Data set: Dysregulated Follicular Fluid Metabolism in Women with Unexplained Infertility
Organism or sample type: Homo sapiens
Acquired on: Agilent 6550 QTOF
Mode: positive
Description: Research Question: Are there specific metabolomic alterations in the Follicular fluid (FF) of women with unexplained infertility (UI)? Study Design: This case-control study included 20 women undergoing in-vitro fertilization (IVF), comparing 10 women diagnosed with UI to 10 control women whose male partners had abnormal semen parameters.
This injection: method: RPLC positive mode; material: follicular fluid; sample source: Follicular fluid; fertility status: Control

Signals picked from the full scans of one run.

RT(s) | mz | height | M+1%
447 | 239.147 | 6.9e3 | -
447 | 283.240 | 5.9e3 | -
447 | 601.261 | 2.5e3 | -
447 | 501.309 | 2.5e3 | -
447 | 597.360 | 2.3e3 | -
447 | 595.347 | 1.7e3 | -
451 | 399.188 | 5.0e3 | -
451 | 328.234 | 4.6e3 | -
451 | 309.214 | 4.4e3 | -
451 | 339.264 | 3.6e3 | -
451 | 494.282 | 3.5e3 | -
451 | 163.074 | 2.3e3 | -
451 | 388.206 | 2.2e3 | -
451 | 225.183 | 2.1e3 | -
451 | 485.282 | 1.8e3 | -
454 | 327.230 | 1.2e4 | -
454 | 203.178 | 7.2e3 | -
454 | 495.380 | 6.3e3 | -
454 | 444.248 | 6.2e3 | 42
454 | 280.261 | 5.9e3 | -
454 | 291.251 | 4.0e3 | -
454 | 383.210 | 2.7e3 | -
454 | 223.095 | 2.5e3 | -
454 | 464.280 | 2.0e3 | -
454 | 488.277 | 1.8e3 | -
457 | 513.335 | 9.0e3 | 33
457 | 235.204 | 8.1e3 | -
457 | 476.261 | 7.9e3 | 37
457 | 221.189 | 6.0e3 | -
457 | 452.316 | 4.0e3 | -
457 | 312.251 | 3.1e3 | -
457 | 416.250 | 3.0e3 | -
457 | 340.250 | 2.7e3 | -
457 | 496.391 | 1.9e3 | -
457 | 365.227 | 1.9e3 | -
461 | 257.188 | 1.2e4 | 20
461 | 293.207 | 1.0e4 | 22
461 | 457.273 | 6.7e3 | 30
461 | 384.232 | 5.5e3 | -
461 | 452.320 | 4.7e3 | -
